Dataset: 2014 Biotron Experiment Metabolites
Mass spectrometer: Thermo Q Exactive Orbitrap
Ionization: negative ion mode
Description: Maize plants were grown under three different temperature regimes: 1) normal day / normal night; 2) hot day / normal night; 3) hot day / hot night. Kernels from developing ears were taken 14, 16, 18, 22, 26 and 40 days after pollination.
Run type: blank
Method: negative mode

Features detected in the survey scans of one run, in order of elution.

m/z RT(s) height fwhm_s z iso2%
160.940 469 1.7e4 5 - -
208.935 469 1.6e4 4 - -
146.923 469 6.5e4 29 - -
266.848 469 1.7e4 2 - -
138.907 470 1.6e4 3 - -
111.009 471 2.4e4 16 - -
93.007 472 8.4e4 2 - -
91.026 472 3.2e4 9 - -
146.961 473 1.4e5 6 - -
89.024 474 1.1e5 25 - -
113.017 474 2.9e4 16 - -
222.961 474 1.6e4 4 - -
180.923 475 8.0e4 97 - -
112.954 475 3.2e4 15 - -
113.018 475 2.7e4 2 - -
247.923 475 2.2e4 46 - -
91.027 475 2.2e4 2 - -
179.936 476 6.1e4 186 - -
174.982 476 1.6e4 5 - -
90.980 476 3.2e4 5 - -
244.897 476 1.8e4 8 - -
298.943 476 1.6e4 14 - -
216.928 476 1.6e4 7 - -
256.937 477 2.3e4 51 - -
246.936 477 3.7e4 248 - -
174.934 477 3.0e4 25 - -
201.077 477 2.1e4 12 - -
113.017 477 3.2e4 2 - -
91.026 477 3.0e4 2 - -
336.856 477 1.6e4 7 - -
303.913 478 4.0e4 151 - -
203.092 478 2.1e4 6 - -
112.972 478 5.3e4 15 - -
138.860 478 2.7e4 56 - -
93.007 479 1.0e5 11 - -
113.017 479 3.0e4 2 - -
272.944 479 1.6e4 12 - -
146.961 480 1.5e5 5 - -
308.915 480 2.2e4 7 - -
171.066 481 1.8e4 14 - -
181.048 481 1.7e4 4 - -
220.923 481 1.5e4 4 - -
159.066 481 8.4e4 11 - -
246.886 481 4.1e4 186 - -
111.009 481 2.5e4 8 - -
140.986 482 3.6e4 40 - -
112.954 482 3.2e4 5 - -
233.103 482 3.1e4 4 - -
232.935 482 1.6e4 23 - -
78.958 482 3.4e4 3 - -
168.905 482 3.2e4 93 - -
91.026 483 3.1e4 3 - -
113.017 483 2.8e4 3 - -
248.900 483 2.3e4 21 - -
314.923 483 1.6e4 2 - -
75.008 484 8.0e4 13 - -
197.902 484 3.6e4 91 - -
146.961 484 1.4e5 11 - -
308.911 484 2.3e4 8 - -
345.901 484 1.7e4 11 - -
137.024 485 2.9e4 28 - -
113.017 485 3.2e4 3 - -
93.007 486 9.3e4 4 - -
236.930 486 2.1e4 2 - -
222.915 486 1.9e4 2 - -
90.981 486 3.2e4 5 - -
140.986 486 3.8e4 14 - -
187.097 486 1.8e4 9 - -
199.899 486 1.8e4 4 - -
75.008 487 7.8e4 16 - -
270.948 487 1.6e4 4 - -
336.856 487 1.5e4 5 - -
111.009 488 2.7e4 10 - -
189.931 488 2.4e4 44 - -
182.921 489 6.1e4 94 - -
163.941 489 2.1e4 10 - -
159.894 489 1.6e4 2 - -
78.958 489 2.8e4 16 - -
239.903 490 4.5e4 147 - -
122.025 490 3.0e4 171 - -
266.847 490 2.0e4 4 - -
385.938 490 1.8e4 5 - -
135.020 490 1.6e4 28 - -
139.015 490 2.4e4 3 - -
147.939 491 1.8e4 7 - -
312.935 491 1.6e4 2 - -
185.082 491 2.3e4 9 - -
209.927 491 7.9e4 202 - -
92.928 492 2.2e4 12 - -
166.908 492 5.5e4 97 - -
338.971 492 1.9e4 7 - -
93.007 493 1.0e5 14 - -
252.903 493 3.7e4 258 - -
203.092 493 3.1e4 7 - -
198.918 493 2.1e4 4 - -
90.980 494 3.0e4 6 - -
112.954 494 2.8e4 6 - -
197.082 495 1.8e4 5 - -
91.026 496 3.2e4 2 - -
131.071 496 2.7e4 40 - -
308.914 496 2.5e4 15 - -
89.024 497 9.9e4 2 - -
199.940 497 1.6e4 8 - -
233.006 497 2.4e4 9 - -
588.896 497 1.7e4 10 - -
146.961 497 1.5e5 5 - -
189.889 497 1.9e4 7 - -
140.986 498 3.8e4 5 - -
90.980 498 3.5e4 5 - -
112.954 498 3.4e4 5 - -
123.056 499 1.7e4 3 - -
440.889 499 4.3e4 260 - -
90.985 499 1.6e4 9 - -
262.911 500 1.7e4 5 - -
126.979 500 1.5e5 8 - -
127.015 500 9.7e4 35 - -
113.017 500 3.0e4 4 - -
78.958 500 2.8e4 6 - -
94.925 500 1.7e4 6 - -
91.026 500 3.1e4 3 - -
298.943 500 1.8e4 2 - -
145.931 501 6.2e4 93 - -
288.936 501 1.9e4 6 - -
113.018 501 3.4e4 3 - -
146.961 502 1.5e5 7 - -
186.113 502 1.4e5 5 1 -
254.101 502 2.1e4 5 - -
414.889 502 1.8e4 9 - -
91.027 502 2.2e4 2 - -
372.901 503 7.8e4 267 - -
141.019 503 1.8e4 4 - -
91.021 503 1.7e4 8 - -
75.008 503 7.4e4 2 - -
89.024 503 1.1e5 10 - -
112.954 503 3.2e4 9 - -
90.980 503 3.1e4 9 - -
236.930 503 1.7e4 2 - -
213.964 504 2.5e4 10 - -
140.986 504 3.9e4 7 - -
155.991 504 2.2e4 6 - -
126.979 505 1.5e5 7 - -
75.008 505 7.8e4 16 - -
136.932 505 1.7e4 3 - -
345.901 505 1.6e4 13 - -
174.981 505 1.5e4 7 - -
308.912 505 1.7e4 2 - -
327.906 506 1.5e4 3 - -
124.983 506 3.7e4 71 - -
247.119 506 3.5e4 3 - -
257.913 506 3.1e4 129 - -
314.923 506 1.6e4 11 - -
160.976 507 3.5e4 259 - -
130.965 507 2.6e4 38 - -
78.958 507 2.9e4 8 - -
118.933 508 1.5e4 10 - -
266.848 509 1.8e4 3 - -
338.971 509 1.7e4 3 - -
89.024 509 1.0e5 4 - -
588.896 509 2.2e4 6 - -
582.880 509 2.1e4 30 - -
90.994 510 4.5e4 14 - -
91.013 510 5.0e4 21 - -
204.956 511 8.7e4 288 - -
324.908 511 1.8e4 2 - -
206.972 511 1.9e4 5 - -
359.871 512 1.9e4 2 - -
112.961 512 1.5e4 18 - -
112.954 512 2.8e4 7 - -
217.108 513 1.5e4 4 - -
140.986 513 4.3e4 7 - -
91.028 514 2.4e4 3 - -
185.082 514 2.2e4 9 - -
194.988 515 9.7e4 72 - -
78.958 515 3.2e4 8 - -
187.097 515 2.6e4 22 - -
385.938 515 1.7e4 2 - -
260.916 516 4.4e4 334 - -
556.882 517 1.6e4 3 - -
117.929 517 1.5e5 197 - -
300.902 517 7.2e4 297 - -
130.992 517 2.7e4 24 - -
113.017 517 3.5e4 17 - -
140.986 517 3.4e4 3 - -
91.026 517 3.4e4 6 - -
93.007 518 1.1e5 39 - -
174.934 518 2.5e4 1 - -
116.025 518 2.2e4 22 - -
318.951 518 1.6e4 2 - -
146.923 518 6.7e4 277 - -
368.889 518 5.1e4 291 - -
361.223 518 2.1e4 4 - -
236.930 518 2.0e4 3 - -
359.870 518 1.8e4 1 - -
216.928 518 1.7e4 2 - -
208.934 518 1.6e4 2 - -
316.887 519 1.5e4 3 - -
176.960 520 7.1e4 290 - -
90.980 520 3.3e4 9 - -
183.992 520 2.8e4 29 - -
508.876 520 2.3e4 27 - -
